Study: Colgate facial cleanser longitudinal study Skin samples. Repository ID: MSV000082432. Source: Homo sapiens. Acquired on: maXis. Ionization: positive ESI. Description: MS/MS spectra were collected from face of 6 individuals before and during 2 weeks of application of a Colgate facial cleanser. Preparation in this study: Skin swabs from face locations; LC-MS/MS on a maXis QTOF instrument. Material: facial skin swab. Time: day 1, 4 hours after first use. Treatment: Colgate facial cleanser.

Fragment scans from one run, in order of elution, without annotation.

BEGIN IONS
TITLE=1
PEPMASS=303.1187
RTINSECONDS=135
123.1194 22
132.0993 20
137.0600 65
143.1174 31
158.1366 22
164.1018 36
166.0937 24
169.0580 19
171.1115 96
177.1294 31
185.0864 54
189.1222 17
193.1194 22
200.0980 18
205.0972 30
209.1197 20
211.0302 29
212.0919 25
215.1067 20
219.0783 36
229.1601 20
231.0825 42
239.0579 25
242.0869 24
243.1325 38
243.1623 26
244.1213 19
252.0516 30
258.1796 21
275.0001 27
284.1076 18
285.1662 46
287.1339 48
288.1189 25
301.1241 20
303.1154 100
END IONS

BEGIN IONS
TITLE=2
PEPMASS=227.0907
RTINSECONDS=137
126.1343 26
139.0741 56
143.1033 13
151.0808 37
153.0972 22
163.9419 19
164.0395 20
167.0618 26
167.0750 37
168.0702 20
178.0668 100
181.0509 26
181.0864 39
195.0706 30
203.1495 13
207.9414 12
209.0885 87
209.1373 12
209.1459 16
210.1120 27
222.1197 25
END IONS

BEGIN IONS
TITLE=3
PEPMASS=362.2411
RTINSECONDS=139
103.0460 3
114.9839 2
158.1160 5
167.0650 9
168.0757 3
181.1182 6
197.1229 3
211.1009 4
211.1217 3
237.0862 3
239.0620 3
243.1239 7
243.2208 2
247.1279 3
261.1222 3
277.0886 3
278.1422 3
279.1501 5
281.1661 6
297.0905 3
298.1736 3
299.0978 3
301.1763 3
305.1440 6
310.6652 5
311.1036 2
318.1658 3
327.1405 3
342.2023 4
343.1696 3
345.1317 4
358.1049 3
360.1469 4
360.1857 4
360.2203 4
362.2377 100
END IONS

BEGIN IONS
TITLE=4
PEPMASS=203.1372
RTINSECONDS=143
127.0350 15
143.0970 12
158.1175 11
159.0913 4
159.1205 15
161.0806 13
184.1336 11
185.0833 8
187.0938 22
188.9937 12
203.1396 100
END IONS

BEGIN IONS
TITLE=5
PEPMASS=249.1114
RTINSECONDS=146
107.0472 4
120.0799 2
130.0669 6
133.1592 1
145.0641 4
152.0733 6
159.0746 6
160.0821 7
170.0671 5
175.0705 5
177.0017 6
188.0799 4
189.1071 6
192.0757 4
203.0347 4
203.0675 6
204.0757 3
215.1350 5
217.0843 4
218.0882 5
230.1387 6
233.0830 5
233.1485 3
237.0265 3
242.9574 4
245.1028 2
249.1089 100
END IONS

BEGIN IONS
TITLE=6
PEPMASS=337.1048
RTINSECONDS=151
139.1127 10
166.0876 6
171.0712 4
177.0011 6
179.0672 5
181.0487 4
196.1047 4
199.0635 8
223.1079 10
233.2345 6
237.1150 5
237.1476 5
238.0379 5
250.0821 8
250.1419 4
263.1619 5
266.1508 6
267.0998 3
275.0543 6
279.1243 6
289.0489 4
291.1709 7
293.1084 6
317.2845 3
318.2070 5
321.1256 3
335.2124 4
337.1053 100
END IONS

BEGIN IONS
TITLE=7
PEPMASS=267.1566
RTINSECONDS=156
114.0522 2
129.0686 2
152.0630 2
155.0847 1
157.0702 2
159.0767 3
161.0920 2
169.0691 2
170.0739 3
172.1010 2
173.0605 2
179.0987 2
185.1487 2
187.0732 6
189.0965 4
190.0945 1
193.0831 2
198.0649 2
199.0730 1
204.2145 1
205.0951 2
207.0921 2
226.0995 1
231.1022 3
232.1511 2
249.1117 67
250.1138 9
254.0670 2
267.1543 100
END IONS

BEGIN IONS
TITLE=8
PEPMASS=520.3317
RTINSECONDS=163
117.0918 14
133.0872 33
139.0498 13
141.0625 12
162.0755 14
167.0797 9
176.1225 10
177.1131 18
178.1152 10
185.0833 10
201.0840 9
213.0735 13
218.0747 12
219.1029 38
221.1276 19
231.1030 23
237.1180 13
241.0798 11
254.0438 10
267.1653 19
269.1655 10
285.0826 12
313.0987 13
323.1399 10
326.1104 12
329.0385 11
339.1234 12
353.2145 16
364.1912 12
440.2495 11
459.2974 23
460.3046 11
503.3168 100
504.2957 28
506.3014 11
517.2457 11
END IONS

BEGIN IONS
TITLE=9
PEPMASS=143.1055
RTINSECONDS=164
97.0999 34
107.0776 11
125.0967 100
143.1081 54
END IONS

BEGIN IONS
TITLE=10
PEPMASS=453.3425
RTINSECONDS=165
114.0935 1
167.0675 1
177.0701 1
179.0671 1
181.0484 2
205.0817 1
209.1630 11
210.1636 1
226.1921 1
227.1719 5
228.1591 2
235.1796 1
236.1004 1
251.1245 1
267.1568 1
279.0455 1
291.1519 1
299.0918 1
304.0902 1
304.2268 1
307.1466 1
315.1528 1
322.2488 14
323.2516 4
339.2732 3
340.2533 3
345.1405 1
363.1479 1
421.1902 1
433.2207 1
435.3301 16
436.3363 9
437.2540 1
437.3341 1
451.2455 3
453.3426 100
END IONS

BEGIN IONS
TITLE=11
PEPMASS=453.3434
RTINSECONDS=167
109.0615 1
114.0887 2
114.1145 1
137.0947 1
166.0885 1
181.0496 4
191.0781 1
199.0591 1
209.0836 1
209.1626 17
210.1586 2
215.1049 1
226.1889 6
227.1698 6
228.1555 10
233.0665 1
239.1167 1
259.1761 1
299.1654 1
321.2660 1
322.2484 17
323.2418 3
339.2704 3
340.2565 6
343.1097 1
347.1548 2
363.1539 1
381.1620 1
390.2089 1
433.2405 2
435.3297 32
436.3346 10
437.3318 2
451.2051 1
451.2415 3
453.3410 100
END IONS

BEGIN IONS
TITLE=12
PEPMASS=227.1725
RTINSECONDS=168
85.0635 4
96.0789 18
100.0827 6
107.0461 6
113.1040 5
114.0907 100
115.0944 7
116.0974 7
122.1077 7
123.0804 6
149.0622 8
151.1074 6
161.1286 5
163.1040 6
184.1321 8
191.1435 10
191.1715 4
192.1512 2
208.1448 5
209.1135 6
209.1641 35
END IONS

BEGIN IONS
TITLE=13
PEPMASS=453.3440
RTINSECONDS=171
86.0490 27
103.0501 46
109.0328 27
151.0384 66
163.0749 22
166.0563 30
169.0479 58
171.1189 30
176.0988 62
181.0511 56
182.0830 34
185.0821 22
192.1360 22
212.1656 33
228.1602 42
229.0572 29
231.0584 31
235.1433 28
246.0526 22
253.0630 30
253.1345 34
291.1520 31
313.0905 22
338.1787 28
347.0978 29
347.1430 85
348.1483 27
349.1552 23
373.1998 29
393.2149 27
419.1880 30
421.1960 40
433.2339 49
451.1973 23
451.2490 100
453.3475 39
END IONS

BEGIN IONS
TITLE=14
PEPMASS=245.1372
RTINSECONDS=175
97.1027 14
109.0707 5
139.0744 15
167.1060 24
171.1004 11
182.1282 18
185.1214 9
188.0798 17
189.1052 19
190.1119 6
208.1357 18
227.0897 9
227.1325 18
245.1346 100
END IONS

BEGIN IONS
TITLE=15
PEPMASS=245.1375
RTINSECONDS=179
87.0970 3
97.0867 4
109.0988 3
125.0956 5
135.0740 3
143.0992 1
153.0860 3
170.1049 1
171.1063 15
181.1162 4
189.1101 27
191.0935 4
191.1374 2
197.1181 5
209.1207 3
216.0913 4
226.1384 4
227.1203 27
227.1843 5
239.1164 4
243.1274 5
245.1348 100
END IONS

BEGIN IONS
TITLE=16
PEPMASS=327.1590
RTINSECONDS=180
103.0413 38
109.0662 28
121.0697 70
125.0948 24
131.0536 37
133.0972 27
137.0499 35
145.1207 34
146.9665 28
157.0679 49
161.0963 26
162.0703 44
163.0723 100
167.0640 52
171.1147 25
175.1167 26
177.1090 46
187.0681 26
189.1068 39
205.1180 31
211.1310 32
217.1452 25
225.0815 28
229.0685 26
244.1956 42
246.1427 29
252.1932 34
273.0880 33
280.0992 29
283.1104 29
285.0562 28
291.1987 29
295.1302 77
309.1709 24
310.1747 46
325.1922 93
END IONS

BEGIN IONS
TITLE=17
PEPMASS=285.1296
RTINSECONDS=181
85.0608 5
85.0921 4
93.0641 3
97.0981 4
101.0580 5
109.0607 4
113.1054 4
114.0899 98
125.0898 6
143.1034 4
154.0824 4
155.1022 4
156.0699 6
165.0175 4
173.1446 4
177.0880 5
181.0491 4
208.1823 3
209.1619 31
210.1151 4
210.1631 8
213.1282 4
225.2224 4
226.1859 17
227.1681 11
228.1556 14
228.1779 5
239.1267 4
245.1841 5
253.0979 4
266.2113 7
267.1431 3
268.1650 3
269.1757 5
274.7070 3
285.1273 100
END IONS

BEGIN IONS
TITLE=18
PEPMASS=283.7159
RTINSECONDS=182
96.0838 11
109.0590 6
113.1085 11
114.0895 100
115.0970 10
136.0770 4
140.0719 5
141.1688 4
159.1166 5
166.0894 4
167.0962 4
175.1199 9
183.1101 5
185.1107 5
192.1371 10
193.1155 4
201.1285 4
203.1964 4
204.1294 4
207.1128 4
208.1816 4
209.1638 27
210.1636 4
211.0609 4
225.1543 10
226.1955 8
227.1230 4
227.1644 7
227.1885 8
228.1588 18
243.2361 6
244.2357 4
274.7169 15
275.2208 4
281.1929 4
282.1305 5
END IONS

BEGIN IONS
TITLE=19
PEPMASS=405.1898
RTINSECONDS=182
97.0646 19
111.0815 13
113.0703 19
131.0434 18
139.0672 14
140.0605 13
159.0719 14
159.1103 13
163.0669 25
164.0753 22
165.1257 16
166.0941 22
167.0699 100
168.0781 13
173.0804 16
174.1227 12
179.0596 18
181.0426 19
181.0780 12
193.0760 33
194.0804 17
211.0739 12
233.1109 15
234.1202 16
235.1467 12
252.1324 12
274.1149 13
279.0215 12
306.1578 17
325.1138 16
345.2229 12
355.1570 17
356.1543 19
386.1546 14
387.1878 35
405.1941 64
END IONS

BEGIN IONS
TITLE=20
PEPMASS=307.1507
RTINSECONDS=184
84.0784 4
99.0420 3
110.0658 3
119.0835 3
128.0648 3
133.1028 3
134.0613 3
135.0775 3
139.1095 3
157.0485 3
163.0721 3
165.0585 3
165.1213 3
176.1391 2
185.0357 3
205.1071 3
211.0703 9
223.1776 4
226.1605 3
231.0740 3
244.1977 3
251.1974 4
263.1003 4
265.0726 4
265.1371 3
267.1316 2
279.0952 4
283.1779 3
288.1731 4
289.1375 6
290.1322 3
291.0938 5
291.1932 11
305.1288 3
305.2070 2
307.1472 100
END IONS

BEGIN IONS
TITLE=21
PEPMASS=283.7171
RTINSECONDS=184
93.0616 61
95.0792 39
99.0224 47
99.0441 45
113.1046 30
123.0412 39
123.0699 36
137.0553 30
143.0882 41
153.1253 38
167.0942 33
168.0496 50
181.0766 31
183.1024 40
200.0712 35
201.1618 25
205.1230 47
206.1228 33
209.1159 43
209.1631 49
213.0847 31
226.1903 27
229.1603 58
231.1056 43
238.1397 32
240.1002 29
241.1371 31
244.1172 37
249.1299 37
261.0333 33
264.1935 24
265.1401 47
267.0855 29
267.1568 59
272.0690 29
282.1449 100
END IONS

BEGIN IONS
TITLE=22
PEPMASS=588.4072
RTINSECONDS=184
91.0716 18
147.0470 21
151.0399 18
151.1037 25
168.0548 19
175.0746 19
175.1194 20
176.1011 25
179.0354 18
184.0749 23
186.1255 31
199.0579 20
201.0825 22
215.0751 20
234.1235 23
244.1898 17
254.1552 20
260.1327 18
265.1601 23
275.1342 19
284.1849 24
307.1447 29
309.1947 24
310.0967 19
333.1466 20
340.1881 22
343.1395 23
367.2142 19
390.1637 25
415.2790 19
441.2195 18
454.2418 21
460.0758 17
531.3004 18
555.2455 20
588.4033 100
END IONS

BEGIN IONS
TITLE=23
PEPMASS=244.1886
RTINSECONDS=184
114.0920 77
115.0937 21
149.0983 31
165.0919 28
173.0653 16
180.1031 17
182.1107 10
191.0987 20
198.1875 100
199.1628 19
207.1385 20
225.1298 15
END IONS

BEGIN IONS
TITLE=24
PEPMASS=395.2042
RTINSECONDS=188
105.0703 39
110.0754 47
125.0659 48
125.0939 52
127.0794 41
161.0608 41
174.8893 38
176.0524 56
177.1111 54
190.1083 42
201.1277 49
206.1054 49
206.1500 43
208.1144 58
209.0734 45
219.1387 43
223.1231 43
227.1804 43
233.1138 44
241.0707 51
251.1615 44
265.1725 43
287.0822 50
288.2056 38
293.1876 38
303.0724 45
318.2513 50
321.1624 43
329.0977 52
333.1728 52
349.1908 55
361.1795 42
378.3030 42
379.2428 52
393.1988 100
393.2403 74
END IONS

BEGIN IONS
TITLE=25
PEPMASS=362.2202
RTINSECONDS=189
89.0593 45
104.0777 14
131.0719 20
133.0871 100
151.0924 25
162.0678 14
163.0749 28
167.0590 16
167.1046 14
177.1067 16
179.0714 14
182.0476 15
189.1209 15
194.0963 13
212.1399 15
221.1325 23
233.1934 28
239.1322 16
249.1876 15
251.1993 27
266.1676 23
267.1539 12
269.1883 12
282.2144 12
290.1988 12
308.2261 20
309.2104 19
325.0939 12
326.1594 13
326.2347 80
327.1961 18
327.2303 32
328.2128 16
345.1602 16
360.2029 15
360.2228 24
END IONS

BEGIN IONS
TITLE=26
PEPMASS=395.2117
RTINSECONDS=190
89.0554 59
111.0793 56
134.0855 36
148.0836 60
151.0374 42
151.1088 57
164.0659 42
167.0634 44
177.1016 38
178.0928 51
191.0790 51
194.1507 55
195.0695 100
195.0949 36
196.0734 50
197.1286 45
204.0895 43
209.1390 49
226.1055 36
230.1072 46
231.1246 37
251.1616 45
253.1153 55
259.1218 49
265.1480 43
283.0875 36
289.1329 49
310.1733 50
320.1964 44
344.1275 38
355.3553 38
375.2358 52
378.2485 51
379.1743 38
393.1166 55
393.1719 70
END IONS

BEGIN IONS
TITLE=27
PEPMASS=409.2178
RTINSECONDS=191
84.0514 11
89.0575 14
102.0576 13
107.0817 12
127.0766 8
137.0935 10
147.0603 11
149.0540 11
153.0890 9
157.1094 10
165.0810 9
173.0804 15
179.0636 16
195.1377 12
205.1329 14
223.0918 15
236.1641 12
238.0694 9
239.1497 9
249.1548 12
255.1485 9
264.1722 9
294.0802 8
295.2289 9
333.1716 9
335.1789 12
347.1821 13
376.1960 10
378.1122 10
386.2358 12
389.2053 18
391.2079 9
392.2185 11
407.2081 45
407.2454 10
409.2168 100
END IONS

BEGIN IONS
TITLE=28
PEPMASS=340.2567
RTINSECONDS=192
95.0826 17
96.0792 20
100.0774 18
114.0920 100
115.0945 17
121.0476 16
123.0783 26
127.0746 17
137.0918 17
161.1000 17
162.0681 19
162.0876 20
167.0987 18
171.1085 19
181.0501 45
191.1059 20
196.1293 18
199.0612 25
209.1611 45
210.1628 18
211.1440 23
226.1883 18
227.1727 42
228.1623 28
235.0779 17
240.1016 24
277.1555 16
309.1166 21
311.1464 21
322.2515 46
323.2433 26
324.2156 23
338.1220 18
338.1614 21
338.2375 16
340.2573 41
END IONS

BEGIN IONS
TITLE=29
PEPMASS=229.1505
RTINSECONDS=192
95.0862 21
101.0569 13
123.0796 12
140.0997 19
141.1113 11
148.0760 7
151.9787 9
173.0919 3
183.0062 10
186.1482 100
186.2293 6
190.1358 11
210.1486 13
210.9413 15
212.1263 66
213.1024 9
229.1486 33
END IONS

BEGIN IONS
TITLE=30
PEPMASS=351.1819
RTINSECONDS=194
87.0407 6
109.0631 7
111.0451 7
114.0936 5
121.0392 13
122.8496 5
135.1214 6
183.0977 6
187.0756 7
187.1199 4
194.1174 7
217.1623 3
223.0634 5
253.1443 4
255.1704 7
265.1701 4
267.1540 6
271.1550 7
273.0888 4
273.1818 5
275.1508 5
277.1026 5
279.1268 4
289.1588 5
293.1829 6
315.1958 4
327.0875 5
327.1632 6
332.1685 5
333.1796 5
333.2127 4
335.1605 10
335.2339 7
349.1565 10
349.1945 17
351.1774 100
END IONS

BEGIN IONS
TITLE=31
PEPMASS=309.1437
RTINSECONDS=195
95.0807 9
97.1084 2
109.0669 10
119.0814 6
146.0471 7
163.0702 6
163.1132 7
165.0852 3
168.0733 8
169.0994 7
177.1653 10
179.1010 7
188.1472 7
191.1039 12
199.1036 8
205.1664 6
205.1893 2
207.0983 9
211.1509 8
221.1427 6
231.1029 13
243.1457 9
249.1853 6
265.0629 7
266.1736 9
272.1691 6
273.1175 26
275.2007 5
291.1327 100
291.1833 6
291.2132 6
292.1359 18
292.2427 2
293.1784 8
293.2088 6
307.1617 7
END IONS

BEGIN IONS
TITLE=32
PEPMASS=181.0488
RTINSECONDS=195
109.0686 3
119.0845 3
125.0630 8
138.0227 2
139.9604 3
142.0240 5
171.0648 12
181.0458 100
END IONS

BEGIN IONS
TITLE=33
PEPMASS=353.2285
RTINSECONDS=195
109.0635 3
127.0718 3
149.0674 2
161.1335 2
174.1061 3
184.0741 2
189.1707 3
191.0659 2
191.1355 2
197.0893 3
207.1301 3
217.1257 2
232.1150 2
232.1642 3
247.1320 2
266.1383 2
267.1480 2
269.2000 2
277.1367 2
278.1844 2
279.1230 2
297.1085 2
300.1622 3
301.1449 4
303.1859 3
315.1008 2
319.1104 2
333.1662 2
333.1937 3
335.2213 6
336.2200 5
337.1633 4
344.1813 3
351.1754 11
351.2152 18
353.2274 100
END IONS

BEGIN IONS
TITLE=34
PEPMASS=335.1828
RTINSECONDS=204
86.0948 5
97.0645 5
127.0746 6
133.0977 7
135.0768 5
137.0631 7
145.0833 5
161.0562 5
171.1143 5
183.1050 5
187.1095 5
188.0775 6
189.1237 5
191.0923 3
193.1189 4
206.0877 7
207.0618 4
208.0958 5
219.1108 5
222.0788 5
223.1314 4
239.1359 3
249.1112 4
251.1181 5
258.0697 7
263.0862 5
288.0148 5
289.1343 6
290.1686 7
300.1889 5
302.1671 4
309.1300 3
322.1713 5
325.1273 7
333.1600 12
335.1815 100
END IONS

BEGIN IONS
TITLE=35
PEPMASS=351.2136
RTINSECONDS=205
93.0646 1
115.1090 1
119.0896 1
121.0392 2
121.0655 1
149.0955 1
151.0726 1
156.0751 1
159.0132 1
169.1182 1
177.1261 1
181.0471 2
193.1203 1
211.1271 1
217.1518 2
235.0875 5
247.0906 2
251.1180 2
261.0812 1
267.1476 2
276.0872 1
278.1066 2
286.2181 1
289.1389 1
290.1852 1
296.2240 1
306.2174 1
323.1427 1
330.0946 1
332.2281 2
333.1982 6
334.2010 2
349.1609 5
349.1978 6
349.2568 2
351.2122 100
END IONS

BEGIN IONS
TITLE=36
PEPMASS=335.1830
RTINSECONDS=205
97.0602 5
115.0745 5
133.0848 4
137.0561 4
161.0903 7
167.0654 7
174.1389 3
215.1473 6
224.0990 4
239.1465 5
239.2054 2
253.1210 5
259.2047 3
267.0903 4
270.1685 5
289.1057 5
299.1546 2
301.1449 5
306.1225 3
307.1548 4
316.1251 4
317.2090 6
319.1040 3
333.1631 20
333.2160 4
333.2538 5
335.1798 100
END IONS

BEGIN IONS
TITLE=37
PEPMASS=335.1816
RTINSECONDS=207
97.0691 5
109.0955 5
123.0798 7
137.0569 13
137.0889 6
167.0695 4
181.0453 5
182.0612 6
186.0982 4
187.1135 7
189.1575 5
192.1376 6
205.1525 4
209.1250 4
209.1611 4
213.1651 5
214.1142 5
215.0645 4
219.0552 7
222.0746 5
223.1681 4
228.1547 9
239.1031 5
243.1681 4
255.0348 4
255.1026 4
276.1642 5
290.1693 4
313.0541 6
316.2089 5
319.1967 6
330.1430 6
333.1617 6
333.2180 4
333.2488 10
335.1813 100
END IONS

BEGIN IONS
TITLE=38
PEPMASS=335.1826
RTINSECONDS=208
123.0760 6
135.0776 5
137.0534 7
139.0498 6
149.0964 7
151.0332 6
161.0559 6
167.0701 5
168.0794 5
173.0896 5
175.1121 7
178.0630 5
209.0876 6
210.1649 7
211.1336 4
225.1508 6
228.1471 9
237.1088 6
241.1120 8
249.1155 9
252.1698 7
259.1367 5
275.1602 4
277.1851 7
289.1275 6
297.2255 7
299.1185 6
315.1032 4
317.2105 6
318.1782 6
318.2120 5
319.1882 6
319.2245 5
333.1684 14
333.2361 5
335.1815 100
END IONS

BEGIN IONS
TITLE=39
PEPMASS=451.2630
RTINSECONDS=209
97.0614 12
99.0391 9
129.0922 10
161.0794 10
167.0673 9
168.0802 10
169.0729 10
175.1013 7
177.0918 10
177.1243 7
207.0687 11
211.1281 7
221.0808 7
226.1092 9
235.0855 8
237.1525 9
265.1359 9
279.1178 14
301.1896 7
328.2280 7
332.1761 10
350.1802 8
351.1750 11
353.2249 10
364.1778 10
365.1156 7
375.1983 16
379.2195 8
391.2129 11
393.2319 11
397.2815 7
423.3013 13
435.2741 20
449.1763 12
449.2306 21
451.2597 100
END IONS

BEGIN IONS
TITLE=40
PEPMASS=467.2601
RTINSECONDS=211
91.0499 9
118.0560 8
129.1029 8
163.0730 11
185.1389 7
191.1015 9
192.0943 9
217.1640 11
223.0641 11
228.1351 9
228.1749 9
234.1780 9
241.1095 8
247.1437 9
267.1270 8
267.1546 9
272.2029 14
274.0864 10
280.1595 8
283.1751 9
287.1030 9
295.1675 9
307.1130 7
317.1100 13
332.1779 9
351.1726 21
352.1800 13
367.2262 7
375.1313 7
397.2729 8
408.2195 8
409.2189 11
447.2805 9
449.2551 10
465.2466 49
467.2659 100
END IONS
